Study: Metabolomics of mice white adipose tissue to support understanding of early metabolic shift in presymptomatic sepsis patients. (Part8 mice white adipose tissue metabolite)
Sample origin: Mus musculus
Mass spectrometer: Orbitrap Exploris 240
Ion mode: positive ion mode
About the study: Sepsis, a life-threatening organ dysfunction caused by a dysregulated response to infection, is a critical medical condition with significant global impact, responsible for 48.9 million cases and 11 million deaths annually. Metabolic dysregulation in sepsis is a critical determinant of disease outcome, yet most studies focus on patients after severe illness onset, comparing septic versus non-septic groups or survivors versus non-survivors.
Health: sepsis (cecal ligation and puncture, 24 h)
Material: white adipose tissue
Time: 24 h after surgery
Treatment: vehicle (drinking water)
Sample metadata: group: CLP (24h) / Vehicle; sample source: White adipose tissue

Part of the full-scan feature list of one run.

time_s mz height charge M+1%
385 211.144 1.0e5 - -
386 402.233 8.3e5 1 17
386 742.035 1.6e5 - -
386 649.341 1.1e5 - -
386 537.318 1.1e5 - -
387 430.209 4.8e5 1 24
387 805.472 4.0e5 2 84
387 358.222 3.3e5 1 25
387 374.239 1.5e5 - -
387 544.789 1.4e5 - -
387 544.645 1.2e5 3 99
387 504.260 1.0e5 - -
387 736.410 8.9e4 - -
387 72.044 7.1e4 - -
387 202.180 3.7e5 - -
387 672.009 3.1e5 3 93
387 180.065 3.0e5 - -
387 105.033 2.7e5 - -
387 295.165 2.5e5 - -
387 512.300 2.3e5 3 102
387 81.070 2.2e5 - -
387 279.135 1.4e5 - -
387 127.075 1.3e5 - -
387 504.510 9.8e4 - -
387 175.090 7.2e4 - -
388 104.071 7.1e5 - -
388 156.102 3.1e5 - -
388 389.588 2.2e5 3 43
388 768.660 2.0e5 - -
388 615.330 1.8e5 - -
388 615.129 1.8e5 - -
388 202.107 1.6e5 - -
388 216.123 1.6e5 - -
388 462.291 1.2e5 - -
388 298.097 9.9e4 - -
388 174.112 9.8e4 - -
388 139.075 8.5e4 - -
388 188.128 6.9e4 - -
389 583.377 4.9e5 2 74
389 421.256 2.0e5 - -
389 488.272 1.9e5 - -
389 488.022 1.6e5 - -
389 768.409 1.3e5 2 124
389 786.398 1.3e5 - -
389 657.685 1.0e5 3 160
389 736.369 9.3e4 - -
389 205.083 8.5e5 1 13
389 573.817 7.7e5 2 53
389 371.228 7.4e5 - -
389 450.761 3.7e5 2 56
389 245.186 3.3e5 - -
389 460.239 1.9e5 - -
389 328.197 1.8e5 - -
389 334.179 1.6e5 - -
389 222.149 1.3e5 - -
389 588.279 1.2e5 3 69
390 482.584 1.4e5 3 86
390 158.118 1.3e5 - -
390 179.128 9.4e4 - -
390 726.033 7.7e4 3 109
390 258.170 7.5e4 - -
391 430.244 7.2e5 1 24
391 263.142 3.7e5 - -
391 683.854 1.8e5 2 75
391 200.128 9.7e4 - -
391 218.139 7.9e4 - -
391 414.249 3.4e5 - -
391 295.165 1.8e5 - -
391 665.289 1.7e5 2 66
391 666.430 8.1e4 - -
391 191.128 7.5e4 - -
392 174.149 7.7e5 - -
392 446.260 5.9e5 1 21
392 948.463 1.8e5 - -
392 314.217 1.5e5 - -
392 948.215 1.5e5 - -
392 297.191 1.4e5 - -
392 160.133 1.2e5 - -
392 948.963 9.6e4 - -
392 774.390 7.7e4 - -
393 154.123 4.3e5 - -
393 478.241 2.8e5 2 48
393 172.133 2.4e5 - -
393 672.220 2.3e5 3 72
393 672.053 1.5e5 3 132
393 99.044 1.5e5 - -
393 98.060 1.3e5 - -
393 806.663 1.2e5 - -
393 806.465 1.0e5 - -
393 217.107 9.2e4 - -
393 372.202 4.0e5 - -
393 601.288 3.6e5 2 56
393 554.539 2.4e5 - -
393 195.088 2.4e5 - -
393 418.265 1.7e5 - -
393 213.073 1.4e5 - -
393 387.260 1.2e5 - -
394 671.094 6.8e5 - -
394 503.325 5.8e5 1 27
394 252.166 5.3e5 2 29
394 738.714 3.4e5 3 128
394 253.164 2.1e5 - -
394 729.389 2.1e5 - -
394 554.288 2.1e5 - -
394 757.242 1.7e5 - -
394 504.265 1.7e5 - -
394 345.213 1.2e5 - -
394 197.081 9.6e4 - -
394 756.841 8.3e4 - -
394 631.537 7.6e4 - -
395 304.166 4.2e5 - -
395 665.825 3.1e5 - -
395 251.139 2.9e5 1 22
395 332.218 2.5e5 - -
395 223.154 2.3e5 - -
395 631.036 2.2e5 - -
395 631.203 1.9e5 - -
395 415.253 1.2e5 - -
395 349.217 1.2e5 - -
395 757.443 1.0e5 - -
395 507.246 9.9e4 - -
396 372.223 2.2e5 - -
396 558.832 1.6e5 - -
396 177.091 8.6e4 - -
397 490.286 4.9e5 1 24
397 497.480 3.6e5 2 81
397 458.309 3.4e5 - -
397 637.078 2.1e5 - -
397 302.207 1.7e5 - -
397 274.176 1.1e5 - -
397 704.606 8.2e4 - -
397 782.219 8.1e4 - -
397 755.382 8.0e4 - -
397 401.287 6.5e5 - -
397 478.265 6.0e5 3 71
397 716.895 3.9e5 2 85
397 848.766 2.9e5 3 122
397 225.160 2.3e5 - -
397 373.281 2.0e5 - -
397 651.865 1.7e5 - -
397 636.826 1.5e5 2 96
397 302.196 1.5e5 - -
397 704.856 1.4e5 - -
397 151.075 9.2e4 - -
397 204.123 8.4e4 - -
397 99.080 8.1e4 - -
397 751.377 7.4e4 - -
398 283.202 5.8e5 - -
398 761.445 3.8e5 3 119
398 187.096 2.9e5 - -
398 652.116 2.4e5 - -
398 640.331 2.1e5 - -
398 640.581 2.1e5 2 43
398 568.346 2.0e5 2 69
398 265.191 1.9e5 - -
398 111.080 1.5e5 - -
398 209.078 9.3e4 - -
398 136.076 8.1e4 - -
399 194.081 3.0e5 - -
399 853.439 1.7e5 3 179
399 658.009 1.4e5 - -
399 462.291 1.2e5 - -
399 358.244 1.2e5 - -
399 658.342 7.3e4 - -
399 334.222 3.2e5 - -
399 262.165 2.6e5 - -
399 212.118 2.5e5 - -
399 608.296 1.5e5 - -
399 697.715 9.5e4 - -
400 328.223 3.9e5 - -
400 316.223 2.2e5 - -
400 562.299 1.8e5 - -
400 437.240 1.7e5 - -
400 160.133 1.6e5 - -
400 142.123 1.4e5 - -
400 213.160 1.4e5 - -
400 350.254 1.3e5 - -
400 691.561 9.2e4 - -
400 244.154 8.2e4 - -
401 681.177 8.1e5 - -
401 728.671 7.9e5 2 56
401 680.575 5.0e5 - -
401 534.312 4.9e5 - -
401 828.960 3.9e5 - -
401 207.057 3.6e5 - -
401 681.378 3.5e5 - -
401 856.212 2.6e5 2 55
401 856.464 2.4e5 2 64
401 198.160 2.3e5 - -
401 864.195 1.9e5 - -
401 685.371 1.9e5 - -
401 179.064 1.8e5 - -
401 863.947 1.2e5 2 135
401 850.100 1.1e5 - -
401 186.112 1.1e5 - -
401 728.421 5.0e5 2 140
401 630.359 4.7e5 - -
401 583.138 3.9e5 - -
401 696.732 3.6e5 - -
401 829.211 3.3e5 - -
401 583.339 3.3e5 - -
401 686.158 2.9e5 - -
401 483.647 2.9e5 3 96
401 686.409 2.9e5 - -
401 416.249 2.6e5 - -
401 172.097 2.2e5 - -
401 828.708 2.0e5 - -
401 663.369 1.9e5 - -
401 583.538 1.8e5 - -
401 971.227 1.7e5 - -
401 199.126 1.7e5 - -
401 253.116 1.4e5 - -
401 724.965 1.4e5 2 67
401 547.288 1.2e5 - -
401 208.133 1.0e5 - -
401 128.071 8.1e4 - -
402 217.155 7.1e5 - -
402 360.213 2.6e5 - -
402 596.290 2.6e5 - -
402 239.137 2.6e5 - -
402 375.130 2.5e5 - -
402 267.134 2.4e5 - -
402 783.737 2.0e5 3 76
402 146.118 2.0e5 - -
402 671.385 2.0e5 - -
403 804.163 5.1e5 2 158
403 267.180 3.6e5 - -
403 332.218 3.6e5 - -
403 297.127 2.5e5 - -
403 143.107 2.4e5 - -
403 360.195 2.1e5 - -
403 588.306 2.0e5 - -
403 165.091 1.9e5 - -
403 503.790 1.6e5 - -
403 643.531 1.6e5 - -
403 148.039 1.1e5 - -
403 710.390 3.3e5 - -
403 759.603 3.3e5 2 84
403 73.065 2.9e5 - -
403 586.063 2.9e5 2 70
403 887.233 2.8e5 1 81
403 586.314 2.8e5 - -
403 781.416 2.5e5 - -
403 759.354 1.9e5 2 122
403 710.591 1.9e5 - -
403 684.561 1.8e5 - -
403 412.210 1.8e5 - -
403 709.989 1.3e5 - -
403 781.751 1.1e5 - -
403 336.192 1.1e5 - -
403 712.140 1.0e5 - -
403 728.872 8.1e4 - -
403 121.101 7.5e4 - -
404 275.113 8.5e5 - -
404 186.149 6.8e5 - -
404 887.735 5.8e5 - -
404 887.485 5.4e5 2 69
404 315.105 5.3e5 1 12
404 240.181 3.8e5 - -
404 578.339 2.7e5 - -
404 710.189 2.5e5 - -
404 673.664 2.5e5 3 121
404 694.339 2.0e5 2 61
404 534.636 1.9e5 - -
404 712.391 1.8e5 - -
404 129.091 1.0e5 - -
404 394.754 9.3e4 - -
404 103.075 9.2e4 - -
405 713.423 5.4e5 1 40
405 306.191 3.4e5 - -
405 808.168 2.7e5 - -
405 393.755 2.5e5 2 44
405 808.419 1.8e5 - -
405 394.270 1.5e5 - -
405 83.085 1.0e5 - -
405 271.115 9.6e4 - -
405 524.830 8.7e4 - -
405 194.025 7.7e4 - -
405 340.260 5.8e5 - -
405 206.154 4.7e5 - -
405 123.117 3.7e5 - -
405 310.150 3.3e5 - -
405 683.337 2.3e5 3 129
405 209.115 2.2e5 - -
405 646.536 1.9e5 - -
405 169.122 1.5e5 - -
405 151.112 1.3e5 - -
405 755.368 6.8e4 - -
406 251.139 4.7e5 - -
406 849.140 2.4e5 3 166
406 460.275 2.4e5 - -
406 578.852 2.2e5 - -
406 898.423 1.6e5 - -
406 180.102 1.1e5 - -
407 233.102 4.7e5 - -
407 856.418 3.1e5 - -
407 163.977 2.5e5 - -
407 293.123 2.0e5 - -
407 281.150 1.6e5 - -
407 855.916 1.4e5 - -
407 362.208 1.4e5 - -
407 783.096 1.1e5 - -
407 130.963 9.5e4 - -
407 732.877 8.1e5 2 120
407 733.629 5.4e5 - -
407 346.324 3.7e5 3 81
407 571.816 2.4e5 1 56
407 558.658 2.4e5 3 75
407 721.369 1.3e5 - -
407 402.269 1.0e5 - -
407 117.070 8.3e4 - -
407 181.122 7.1e4 - -
408 193.143 5.0e5 - -
408 577.640 4.8e5 3 93
408 559.292 4.2e5 - -
408 215.125 2.7e5 - -
408 712.594 2.5e5 - -
408 117.091 2.4e5 - -
408 712.343 2.2e5 2 64
408 764.412 2.2e5 2 67
408 705.111 1.9e5 - -
408 704.109 1.6e5 - -
408 750.839 1.5e5 - -
408 750.982 1.5e5 - -
408 789.384 1.4e5 - -
408 789.495 1.4e5 - -
408 750.553 1.1e5 - -
408 875.648 8.3e4 - -
409 330.239 5.2e5 - -
409 277.158 4.5e5 - -
409 559.493 3.7e5 - -
409 559.092 3.3e5 - -
409 704.358 3.0e5 2 79
409 188.093 1.9e5 - -
409 515.214 1.9e5 - -
409 88.022 1.9e5 - -
409 712.093 1.4e5 - -
409 328.233 1.4e5 - -
409 311.207 1.4e5 - -
409 949.120 1.2e5 3 115
409 929.831 9.4e4 - -
409 938.475 8.6e4 - -
409 318.181 2.2e5 - -
409 720.711 1.0e5 - -
410 703.393 3.9e5 - -
410 803.157 2.3e5 - -
410 304.696 2.3e5 - -
410 787.786 1.7e5 - -
410 504.302 1.7e5 - -
410 333.699 1.6e5 - -
410 143.070 8.0e4 - -
410 278.888 7.2e4 - -
411 188.128 8.0e5 - -
411 803.445 4.6e5 - -
411 696.796 3.9e5 - -
411 803.731 3.5e5 - -
411 803.588 3.4e5 - -
411 380.182 3.3e5 - -
411 696.596 3.2e5 - -
411 152.107 3.1e5 - -
411 125.096 3.0e5 - -
411 316.223 2.8e5 - -
411 696.997 2.7e5 - -
411 107.085 2.7e5 - -
411 202.144 2.5e5 - -
411 696.395 2.4e5 - -
411 803.301 2.4e5 - -
411 142.123 2.0e5 - -
411 937.016 2.0e5 3 108
411 135.080 1.9e5 - -
411 580.664 1.9e5 3 63
411 937.184 1.6e5 - -
411 296.183 1.5e5 - -
411 203.128 1.3e5 - -
411 937.517 1.0e5 - -
411 703.516 1.0e5 - -
411 97.101 9.2e4 - -
411 83.060 8.1e4 - -
411 184.133 7.1e4 - -
411 232.154 3.4e5 - -
411 153.091 3.0e5 - -
411 214.144 2.2e5 - -
411 803.875 2.2e5 - -
411 211.133 2.0e5 - -
411 734.045 1.6e5 - -
411 271.116 8.3e4 - -
411 93.070 8.2e4 - -
411 213.112 7.3e4 - -
412 394.180 3.3e5 - -
412 780.687 3.1e5 - -
412 780.590 2.7e5 2 74
412 867.321 2.5e5 - -
412 867.541 1.8e5 - -
412 867.431 1.7e5 - -
412 154.123 1.3e5 - -
412 67.054 8.0e4 - -
413 652.412 7.2e5 - -
413 173.117 7.2e5 - -
413 326.709 4.6e5 - -
413 109.101 4.6e5 - -
